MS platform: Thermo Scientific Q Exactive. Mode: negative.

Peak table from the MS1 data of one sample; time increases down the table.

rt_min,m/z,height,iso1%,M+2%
16.98,194.946,1.3e5,-,-
16.98,562.476,1.2e5,-,-
16.98,562.971,4.1e5,-,-
16.99,128.005,3.4e5,-,-
16.99,541.097,1.4e5,-,-
16.99,717.966,7.4e5,-,-
16.99,541.979,7.1e5,-,-
16.99,83.025,5.4e5,-,-
16.99,616.985,3.1e5,-,-
16.99,198.975,2.7e5,-,-
16.99,626.944,1.5e5,-,-
17.00,106.041,9.0e5,-,-
17.00,759.467,4.7e5,-,-
17.00,424.982,2.4e5,-,-
17.00,726.981,1.4e5,-,-
17.00,563.513,1.4e5,-,-
17.00,103.040,1.4e5,-,-
17.00,766.953,2.5e5,-,-
17.00,655.958,2.5e5,-,-
17.00,171.028,1.5e5,-,-
17.00,935.452,1.4e5,-,-
17.01,602.976,5.3e5,-,-
17.01,639.956,4.0e5,-,-
17.01,845.966,3.5e5,-,-
17.01,505.471,2.9e5,-,-
17.01,488.982,2.6e5,-,-
17.01,592.946,1.3e5,-,-
17.01,463.969,5.8e5,-,-
17.01,934.953,4.5e5,-,-
17.01,673.972,4.5e5,-,-
17.01,721.958,3.8e5,-,-
17.01,665.982,3.8e5,-,-
17.01,92.975,3.6e5,-,-
17.01,674.975,3.4e5,-,-
17.01,763.461,3.2e5,103,-
17.01,874.484,2.6e5,-,-
17.01,483.965,2.3e5,-,-
17.01,614.960,2.0e5,-,-
17.01,587.976,1.5e5,-,-
17.01,715.539,1.4e5,-,-
17.01,718.962,1.3e5,-,-
17.01,570.959,1.3e5,-,-
17.02,386.783,6.6e5,-,-
17.02,583.481,5.5e5,52,-
17.02,967.966,5.2e5,-,-
17.02,788.488,4.2e5,-,-
17.02,919.980,3.6e5,-,-
17.02,606.970,3.4e5,-,-
17.02,362.987,3.1e5,-,-
17.02,669.968,3.1e5,-,-
17.02,794.965,3.0e5,-,-
17.02,456.009,1.2e5,-,-
17.02,565.968,4.7e5,-,-
17.02,713.971,4.2e5,-,-
17.02,141.054,3.4e5,-,-
17.02,525.998,2.6e5,-,-
17.03,504.971,8.4e5,-,-
17.03,606.998,4.3e5,-,-
17.03,932.025,3.1e5,-,-
17.03,840.969,6.1e5,-,-
17.03,778.934,4.3e5,-,-
17.03,725.952,3.2e5,-,-
17.03,863.004,3.0e5,-,-
17.03,845.463,2.9e5,-,-
17.03,685.975,2.6e5,-,-
17.03,138.020,2.6e5,-,-
17.03,992.994,2.5e5,-,-
17.03,706.984,2.3e5,-,-
17.03,444.990,1.5e5,-,-
17.03,524.938,1.3e5,-,-
17.04,386.776,6.9e5,-,-
17.04,124.002,6.1e5,-,-
17.04,904.983,4.3e5,-,-
17.04,809.522,3.6e5,-,-
17.04,807.955,3.1e5,-,-
17.04,595.462,3.0e5,-,-
17.04,340.989,2.9e5,-,-
17.04,659.978,2.8e5,-,-
17.04,447.967,2.5e5,-,-
17.04,83.025,7.4e5,-,-
17.04,955.986,3.6e5,-,-
17.04,109.041,3.3e5,-,-
17.04,759.962,2.9e5,-,-
17.04,459.094,2.7e5,-,-
17.04,829.989,2.5e5,-,-
17.04,72.009,2.3e5,-,-
17.05,736.006,3.1e5,-,-
17.05,224.015,6.8e5,-,-
17.05,561.975,5.0e5,-,-
17.05,140.982,4.3e5,-,-
17.06,412.991,4.1e5,-,-
17.06,896.020,2.4e5,-,-
17.06,647.944,1.4e5,-,-
17.06,769.023,1.4e5,-,-
17.06,756.979,1.3e5,-,-
17.06,767.983,1.3e5,-,-
17.06,387.275,6.2e5,-,-
17.06,451.988,4.8e5,-,-
17.06,687.019,4.7e5,-,-
17.06,307.997,4.2e5,-,-
17.06,469.359,3.1e5,-,-
17.06,884.957,2.8e5,-,-
17.06,975.951,2.7e5,-,-
17.06,412.967,2.5e5,-,-
17.06,774.973,1.4e5,-,-
17.07,82.003,7.2e5,-,-
17.07,852.949,5.5e5,-,-
17.07,624.482,5.2e5,-,-
17.07,735.506,4.2e5,-,-
17.07,676.992,4.0e5,-,-
17.07,710.976,3.8e5,-,-
17.07,283.961,3.1e5,-,-
17.07,684.952,2.7e5,-,-
17.07,264.008,2.0e5,-,-
17.07,276.950,1.6e5,-,-
17.07,116.929,1.4e5,-,-
17.07,673.471,1.3e5,-,-
17.07,612.001,4.5e5,-,-
17.07,833.483,4.4e5,-,-
17.07,756.951,4.0e5,-,-
17.07,802.953,3.7e5,-,-
17.07,494.995,3.6e5,-,-
17.07,468.699,3.3e5,-,-
17.07,792.975,3.2e5,-,-
17.07,636.463,2.9e5,-,-
17.07,636.492,2.7e5,-,-
17.07,100.986,2.5e5,-,-
17.07,628.973,1.6e5,-,-
17.07,741.980,1.4e5,-,-
17.07,952.494,1.4e5,-,-
17.07,807.954,1.3e5,-,-
17.08,942.940,4.8e5,-,-
17.08,829.489,3.9e5,-,-
17.08,688.973,3.6e5,-,-
17.08,462.938,3.6e5,-,-
17.08,677.465,3.2e5,-,-
17.08,91.030,3.1e5,-,-
17.08,512.957,3.0e5,-,-
17.08,729.945,2.9e5,-,-
17.08,788.989,1.6e5,-,-
17.08,541.097,1.4e5,-,-
17.08,858.009,4.4e5,-,-
17.08,714.955,4.0e5,-,-
17.08,838.953,2.8e5,-,-
17.08,881.048,1.4e5,-,-
17.08,224.131,1.2e5,-,-
17.09,456.009,1.5e5,-,-
17.09,852.949,5.4e5,-,-
17.09,280.985,2.3e5,-,-
17.09,120.020,2.3e5,-,-
17.09,677.959,1.4e5,-,-
17.10,893.950,4.0e5,-,-
17.10,674.948,3.4e5,-,-
17.10,340.989,3.2e5,-,-
17.10,95.025,2.7e5,-,-
17.10,833.981,2.5e5,-,-
17.10,992.994,2.5e5,-,-
17.10,447.968,1.5e5,-,-
17.10,83.025,7.6e5,-,-
17.10,387.264,5.2e5,-,-
17.10,583.481,5.0e5,-,-
17.10,755.975,4.6e5,-,-
17.10,718.466,4.1e5,80,-
17.10,923.471,2.5e5,-,-
17.11,142.074,4.9e5,-,-
17.11,694.505,4.1e5,-,-
17.11,733.014,3.4e5,-,-
17.11,804.463,3.0e5,-,-
17.11,823.983,2.4e5,-,-
17.11,726.979,1.9e5,-,-
17.11,805.028,1.5e5,-,-
17.11,555.016,1.4e5,-,-
17.11,706.485,5.5e5,-,-
17.11,587.475,5.4e5,-,-
17.11,651.011,5.3e5,-,-
17.11,592.975,2.9e5,-,-
17.11,643.950,2.8e5,-,-
17.11,920.957,1.3e5,-,-
17.12,92.975,3.9e5,-,-
17.12,307.003,3.7e5,-,-
17.12,788.988,3.6e5,-,-
17.12,511.025,3.3e5,-,-
17.12,262.877,1.5e5,-,-
17.12,638.947,1.4e5,-,-
17.12,501.005,1.2e5,-,-
17.12,444.990,3.1e5,-,-
17.12,684.951,1.3e5,-,-
17.13,534.980,4.1e5,-,-
17.13,725.952,2.6e5,-,-
17.13,233.154,1.3e5,-,-
17.13,770.947,5.8e5,-,-
17.13,803.961,5.7e5,-,-
17.13,643.977,5.6e5,-,-
17.13,594.961,5.3e5,-,-
17.13,735.507,5.1e5,-,-
17.13,845.964,4.3e5,-,-
17.13,377.092,4.2e5,-,-
17.13,631.968,3.6e5,-,-
17.13,636.464,3.5e5,-,-
17.13,756.979,3.2e5,-,-
17.13,911.491,2.9e5,-,-
17.13,654.004,1.7e5,-,-
17.14,389.005,6.6e5,-,-
17.14,665.484,6.5e5,-,-
17.14,850.523,6.3e5,-,-
17.14,692.972,5.1e5,-,-
17.14,747.486,4.9e5,90,-
17.14,521.969,4.6e5,-,-
17.14,434.949,3.2e5,-,-
17.14,255.233,3.0e5,-,-
17.14,876.967,2.9e5,-,-
17.14,720.950,1.7e5,-,-
17.14,774.974,1.5e5,-,-
17.14,279.990,1.4e5,-,-
17.14,82.003,7.0e5,-,-
17.14,612.001,5.5e5,-,-
17.14,563.513,5.4e5,-,-
17.14,800.469,4.0e5,-,-
17.14,860.938,3.7e5,-,-
17.14,756.951,3.1e5,-,-
17.14,198.975,2.9e5,-,-
17.14,870.990,2.6e5,-,-
17.14,404.980,1.5e5,-,-
17.14,509.988,1.5e5,-,-
17.14,975.955,1.4e5,-,-
17.15,562.971,4.4e5,-,-
17.15,331.000,3.8e5,-,-
17.15,718.960,3.7e5,-,-
17.15,877.976,3.1e5,-,-
17.15,851.023,3.0e5,-,-
17.15,180.038,2.7e5,-,-
17.15,330.988,2.5e5,-,-
17.15,466.954,1.6e5,-,-
17.15,412.967,1.3e5,-,-
17.15,387.277,6.0e5,-,-
17.15,513.487,3.6e5,-,-
17.15,766.952,3.0e5,-,-
17.15,459.095,2.8e5,-,-
17.16,822.979,7.8e5,-,-
17.16,308.031,5.7e5,-,-
17.16,602.977,5.2e5,-,-
17.16,838.042,5.1e5,-,-
17.16,795.972,3.7e5,-,-
17.16,828.988,1.0e6,-,-
17.16,758.967,8.7e5,-,-
17.16,740.976,7.5e5,-,-
17.16,224.015,6.7e5,-,-
17.16,386.776,6.0e5,-,-
17.16,885.964,4.9e5,-,-
17.16,226.027,3.7e5,-,-
17.16,632.952,3.6e5,-,-
17.16,504.996,3.1e5,-,-
17.16,923.471,2.5e5,-,-
17.16,614.959,1.5e5,-,-
17.16,824.994,1.5e5,-,-
17.16,619.020,1.5e5,-,-
17.16,612.501,1.4e5,-,-
17.17,97.027,3.7e5,-,-
17.17,362.987,3.3e5,-,-
17.17,838.954,2.8e5,-,-
17.17,811.948,2.5e5,-,-
17.17,72.009,1.6e5,-,-
17.17,833.483,7.2e5,-,-
17.17,546.474,3.9e5,-,-
17.17,729.975,1.4e5,-,-
17.17,480.968,1.4e5,-,-
17.18,687.019,5.6e5,-,-
17.18,677.465,4.4e5,-,-
17.18,565.969,3.9e5,-,-
17.18,652.963,3.6e5,-,-
17.18,592.976,3.0e5,-,-
17.18,129.092,2.9e5,-,-
17.18,633.536,1.4e5,-,-
17.18,927.966,3.6e5,-,-
17.18,963.974,2.9e5,-,-
17.18,112.986,1.7e5,-,-
17.19,818.008,3.8e5,-,-
17.19,951.991,3.8e5,-,-
17.19,777.009,3.3e5,-,-
17.19,723.525,1.3e5,-,-
17.19,881.971,5.6e5,-,-
17.19,852.950,4.1e5,-,-
17.19,747.985,3.6e5,-,-
17.19,471.984,3.5e5,-,-
17.19,899.512,3.3e5,-,-
17.19,804.461,2.8e5,-,-
17.19,488.983,2.6e5,-,-
17.19,128.005,1.5e5,-,-
17.19,550.618,1.4e5,-,-
17.19,691.187,1.3e5,-,-
17.20,676.964,8.0e5,-,-
17.20,840.969,6.0e5,60,-
17.20,292.003,5.4e5,-,-
17.20,644.974,4.9e5,-,-
17.20,595.491,4.4e5,-,-
17.20,468.705,3.7e5,-,-
17.20,992.994,3.7e5,-,-
17.20,845.465,3.6e5,-,-
17.20,764.528,3.0e5,-,-
17.20,674.949,2.9e5,-,-
17.20,815.014,1.7e5,-,-
17.20,304.847,8.8e5,-,-
17.20,833.483,6.4e5,-,-
17.20,612.001,5.1e5,-,-
17.20,669.971,3.6e5,-,-
17.20,263.150,2.6e5,-,-
17.20,876.969,2.5e5,-,-
17.20,265.074,1.5e5,-,-
17.21,669.478,9.5e5,-,-
17.21,805.028,4.2e5,-,-
17.21,736.006,3.1e5,-,-
17.21,113.993,2.9e5,-,-
17.21,595.462,2.6e5,-,-
17.21,800.965,1.4e5,-,-
17.21,100.004,1.3e5,-,-
17.21,603.973,4.9e5,-,-
17.21,591.969,4.4e5,-,-
17.21,710.972,4.3e5,-,-
17.21,624.982,3.2e5,-,-
17.21,874.986,3.0e5,-,-
17.21,841.970,2.7e5,-,-
17.21,86.025,1.5e5,-,-
17.21,695.006,1.5e5,-,-
17.22,380.935,3.9e5,-,-
17.22,158.970,2.7e5,-,-
17.22,125.993,1.6e5,-,-
17.22,838.983,1.3e5,-,-
17.22,109.041,4.5e5,-,-
17.22,468.699,3.7e5,-,-
17.22,138.020,2.5e5,-,-
17.22,659.979,1.6e5,-,-
17.22,95.025,1.4e5,-,-
17.23,874.485,5.2e5,-,-
17.23,554.991,4.2e5,-,-
17.23,688.973,3.9e5,-,-
17.23,542.479,3.0e5,-,-
17.23,726.979,2.8e5,-,-
17.23,981.012,2.7e5,-,-
17.23,606.941,1.5e5,-,-
17.23,764.026,5.0e5,-,-
17.23,674.537,4.6e5,-,-
17.23,525.998,2.5e5,-,-
17.24,386.781,7.9e5,-,-
17.24,858.511,5.2e5,-,-
17.24,792.977,3.6e5,-,-
17.24,563.514,3.6e5,-,-
17.24,480.968,2.7e5,-,-
17.24,823.983,1.5e5,-,-
17.24,141.058,1.3e5,-,-
17.24,811.947,3.5e5,-,-
17.25,83.025,5.0e5,-,-
17.25,886.464,4.3e5,-,-
17.25,113.993,3.7e5,-,-
17.25,534.995,3.5e5,-,-
17.25,463.969,3.3e5,-,-
17.25,967.966,3.2e5,-,-
17.25,682.024,3.1e5,-,-
17.25,280.985,2.7e5,-,-
17.25,100.986,1.2e5,-,-
17.25,732.014,6.8e5,-,-
17.25,756.981,3.5e5,-,-
17.25,795.973,3.1e5,-,-
17.25,236.065,1.2e5,-,-
17.26,347.020,8.1e5,-,-
17.26,632.952,3.7e5,-,-
17.26,721.959,3.5e5,-,-
17.26,915.987,3.1e5,-,-
17.26,829.990,1.7e5,-,-
17.26,710.974,1.6e5,-,-
17.26,263.148,1.6e5,-,-
17.26,932.025,7.6e5,-,-
17.26,587.475,6.5e5,-,-
17.26,451.989,5.4e5,-,-
17.26,934.953,3.8e5,-,-
17.26,365.963,3.6e5,-,-
17.26,764.528,2.8e5,-,-
17.26,615.955,2.3e5,-,-
17.26,586.997,1.5e5,-,-
17.26,345.221,1.5e5,-,-
17.27,714.954,4.2e5,-,-
17.27,673.027,3.7e5,-,-
17.27,882.470,2.6e5,-,-
17.27,636.463,1.7e5,-,-
17.27,677.963,1.3e5,-,-
17.27,516.951,3.0e5,-,-
17.27,997.487,2.3e5,-,-
17.27,198.975,1.6e5,-,-
17.27,684.980,1.2e5,-,-
17.28,386.785,8.8e5,-,-
17.28,554.014,6.6e5,-,-
17.28,869.990,6.6e5,76,-
17.28,374.005,3.7e5,-,-
17.28,424.982,3.4e5,-,-
17.28,796.959,3.4e5,-,-
17.28,330.989,1.6e5,-,-
17.28,900.011,1.5e5,-,-
17.28,910.991,6.2e5,56,-
17.28,829.490,5.5e5,-,-
17.28,673.972,4.9e5,-,-
17.28,576.997,4.8e5,-,-
